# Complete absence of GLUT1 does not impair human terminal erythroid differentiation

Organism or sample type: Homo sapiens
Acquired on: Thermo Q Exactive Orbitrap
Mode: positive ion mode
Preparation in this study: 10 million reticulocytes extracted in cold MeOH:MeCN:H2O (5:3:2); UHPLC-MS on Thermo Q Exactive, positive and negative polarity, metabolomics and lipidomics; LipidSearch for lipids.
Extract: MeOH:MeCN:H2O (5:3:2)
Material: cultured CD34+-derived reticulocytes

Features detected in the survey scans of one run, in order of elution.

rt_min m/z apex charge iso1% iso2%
2.62 744.5531 4.1e4 1 52 -
2.62 658.5091 3.3e4 1 38 -
2.62 690.5057 3.0e4 - - -
2.62 162.9068 2.8e4 - - -
2.62 311.1259 1.8e4 - - -
2.62 835.6036 1.3e4 - - -
2.62 200.9721 1.3e4 - - -
2.62 663.4653 1.0e4 - - -
2.62 385.3321 7.4e3 - - -
2.63 610.1832 1.8e5 1 54 41
2.63 570.4567 1.0e5 1 33 -
2.63 790.5331 9.3e4 1 49 -
2.63 614.4829 6.5e4 1 35 -
2.63 575.4121 4.0e4 1 46 -
2.63 390.3128 3.2e4 - - -
2.63 382.2712 2.7e4 1 32 -
2.63 619.4383 2.6e4 - - -
2.63 344.2885 2.1e4 - - -
2.63 812.5099 1.8e4 - - -
2.63 838.5552 1.5e4 1 53 -
2.63 638.2144 1.4e4 1 59 -
2.63 185.1146 1.2e4 - - -
2.63 336.2774 1.2e4 - - -
2.63 829.5539 1.1e4 - - -
2.63 225.1959 6.1e3 - - -
2.63 816.6946 5.7e3 - - -
2.64 526.4306 1.8e5 1 32 6
2.64 379.3314 1.2e4 - - -
2.64 411.7398 6.7e3 - - -
2.64 326.3048 5.0e4 - - -
2.65 487.3597 1.6e5 1 25 5
2.65 531.3861 6.9e4 1 30 -
2.65 510.4356 3.9e4 1 31 -
2.65 239.1485 2.1e4 - - -
2.65 313.1542 1.9e4 - - -
2.65 459.3073 1.5e4 - - -
2.65 554.4618 1.4e4 - - -
2.65 283.1745 9.2e3 - - -
2.65 148.0967 7.7e3 - - -
2.66 438.3782 3.1e5 1 26 4
2.66 394.3521 3.1e5 1 24 4
2.66 482.4044 2.7e5 1 27 5
2.66 422.3832 1.2e5 1 27 -
2.66 223.9881 1.1e5 - - -
2.66 81.0454 8.1e4 - - -
2.66 195.1225 6.3e4 - - -
2.66 466.4095 5.8e4 1 32 -
2.66 520.3388 3.9e4 1 34 -
2.66 544.3389 2.8e4 1 30 -
2.66 421.3516 2.7e4 - - -
2.66 427.3885 1.7e4 - - -
2.66 465.3783 1.4e4 - - -
2.66 503.3335 1.1e4 - - -
2.66 90.5075 1.1e4 - - -
2.66 542.3208 1.1e4 - - -
2.66 452.3575 8.4e3 - - -
2.66 803.5714 6.7e3 - - -
2.67 425.2865 3.8e4 - - -
2.67 104.1074 3.0e4 - - -
2.67 237.1117 2.9e4 - - -
2.67 259.0937 2.5e4 - - -
2.67 536.3339 1.5e4 - - -
2.67 224.1279 1.4e4 - - -
2.67 172.1524 5.4e3 - - -
2.68 350.3258 1.5e5 1 19 -
2.68 311.2551 1.3e5 1 20 -
2.68 377.3254 1.2e5 1 23 -
2.68 151.0964 1.1e5 - - -
2.68 378.3571 1.0e5 1 24 -
2.68 333.2993 7.0e4 1 19 -
2.68 334.3308 2.7e4 - - -
2.68 532.3386 1.8e4 - - -
2.68 130.0863 8.8e3 - - -
2.68 306.2998 5.9e3 - - -
2.69 223.0633 3.1e5 - - -
2.69 537.1484 2.4e5 1 51 32
2.69 575.1042 1.6e5 1 51 44
2.69 355.0692 1.6e5 1 27 18
2.69 519.1380 1.3e5 1 42 27
2.69 89.5073 5.0e4 - - -
2.69 224.0624 4.7e4 - - -
2.69 248.0585 3.9e4 - - -
2.69 149.0447 3.8e4 - - -
2.69 445.1192 3.6e4 - - -
2.69 281.0504 3.5e4 - - -
2.69 580.3599 2.9e4 1 31 -
2.69 225.0601 2.8e4 - - -
2.69 315.0923 2.7e4 - - -
2.69 322.0768 2.5e4 - - -
2.69 375.0938 2.2e4 - - -
2.69 190.0711 2.2e4 - - -
2.69 415.2814 1.5e4 - - -
2.69 401.3136 1.5e4 - - -
2.69 298.0814 1.2e4 - - -
2.69 407.3454 9.5e3 - - -
2.69 89.0603 8.8e3 - - -
2.69 221.9936 6.1e3 - - -
2.69 575.4772 2.4e4 1 43 -
2.69 178.9905 2.3e4 - - -
2.69 720.5462 1.3e4 - - -
2.69 241.2033 8.2e3 - - -
2.69 115.5739 8.0e3 - - -
2.70 368.4245 2.7e4 1 29 -
2.70 107.0706 2.4e4 - - -
2.70 110.5221 1.9e4 - - -
2.70 289.2732 1.3e4 - - -
2.70 357.2876 1.2e4 - - -
2.70 817.5803 9.7e3 - - -
2.70 117.1389 8.5e3 - - -
2.70 813.6156 8.2e3 - - -
2.70 130.5333 7.9e3 - - -
2.70 602.3415 6.2e3 - - -
2.71 182.9617 3.7e4 - - -
2.71 735.4428 3.3e4 - - -
2.71 438.2971 2.9e4 1 21 -
2.71 730.4877 2.0e4 - - -
2.71 369.2606 1.5e4 - - -
2.71 562.3494 1.5e4 - - -
2.71 399.7633 7.6e3 - - -
2.72 340.3569 7.5e3 - - -
2.72 327.3000 7.0e3 - - -
2.73 224.9878 9.8e3 - - -
2.73 240.1091 6.0e3 - - -
2.74 354.3357 1.2e4 - - -
2.74 313.2731 9.1e3 - - -
2.74 81.0454 5.2e4 - - -
2.74 111.0920 2.0e4 - - -
2.74 72.0452 9.7e3 - - -
2.74 385.3457 9.6e3 - - -
2.74 70.0660 9.5e3 - - -
2.74 376.3179 9.0e3 - - -
2.74 599.5030 8.9e3 - - -
2.74 110.0716 8.3e3 - - -
2.74 140.9511 7.4e3 - - -
2.74 610.3712 6.4e3 - - -
2.75 393.3468 2.2e4 - - -
2.75 755.5739 2.0e4 - - -
2.75 772.5825 1.4e4 - - -
2.75 778.4769 1.4e4 1 52 -
2.75 788.6675 9.6e3 - - -
2.75 486.2949 7.5e3 - - -
2.75 282.2213 6.6e3 - - -
2.75 164.1433 6.2e3 - - -
2.75 174.9532 6.2e3 - - -
2.75 411.7400 6.1e3 - - -
2.76 762.5031 2.3e5 1 44 -
2.76 778.5726 6.3e4 - - -
2.76 754.5350 3.7e4 1 48 -
2.76 464.3129 3.3e4 1 29 -
2.76 433.3397 1.8e4 - - -
2.76 644.5959 8.5e3 - - -
2.76 206.1399 7.9e3 - - -
2.76 350.2931 6.6e3 - - -
2.76 73.0292 6.4e3 - - -
2.76 702.2118 5.4e3 - - -
2.77 256.2631 2.4e5 1 17 -
2.77 784.4857 3.5e4 1 57 -
2.77 548.3342 1.0e4 - - -
2.77 137.9641 8.2e3 - - -
2.77 862.4285 6.6e3 - - -
2.78 538.5186 8.3e4 1 43 9
2.78 520.5081 3.2e4 1 45 -
2.78 407.3521 2.2e4 - - -
2.78 379.3314 1.7e4 1 40 -
2.78 763.6026 8.9e3 - - -
2.78 672.5243 8.3e3 - - -
2.78 822.6348 7.4e3 - - -
2.78 795.6061 6.3e3 - - -
2.79 461.3229 2.4e4 - - -
2.79 397.7239 1.8e4 2 53 -
2.79 647.5108 1.2e4 - - -
2.79 439.3410 1.2e4 - - -
2.79 816.6961 6.3e3 - - -
2.79 456.4158 5.6e3 - - -
2.80 560.5006 5.8e4 1 40 -
2.80 628.4984 2.0e4 1 41 -
2.80 222.1123 1.7e4 - - -
2.80 131.5335 1.1e4 - - -
2.80 773.6219 9.3e3 - - -
2.80 117.1025 8.3e3 - - -
2.80 77.9995 7.5e3 - - -
2.80 633.4534 7.5e3 - - -
2.80 102.0747 7.1e3 - - -
2.80 859.5853 6.2e3 - - -
2.80 68.9943 6.0e3 - - -
2.80 805.0511 5.1e3 - - -
2.81 766.5368 2.8e5 - - -
2.81 282.2787 1.3e5 1 17 -
2.81 584.4722 3.1e4 1 44 -
2.81 779.5761 3.0e4 - - -
2.81 836.6015 1.7e4 1 40 -
2.81 270.2786 1.5e4 - - -
2.81 589.4278 1.5e4 - - -
2.81 661.5268 4.8e3 - - -
2.81 789.5226 4.1e4 - - -
2.81 112.0183 4.0e4 - - -
2.81 228.2319 2.6e4 - - -
2.81 111.5218 9.8e3 - - -
2.81 811.5028 9.5e3 - - -
2.81 70.0660 7.6e3 - - -
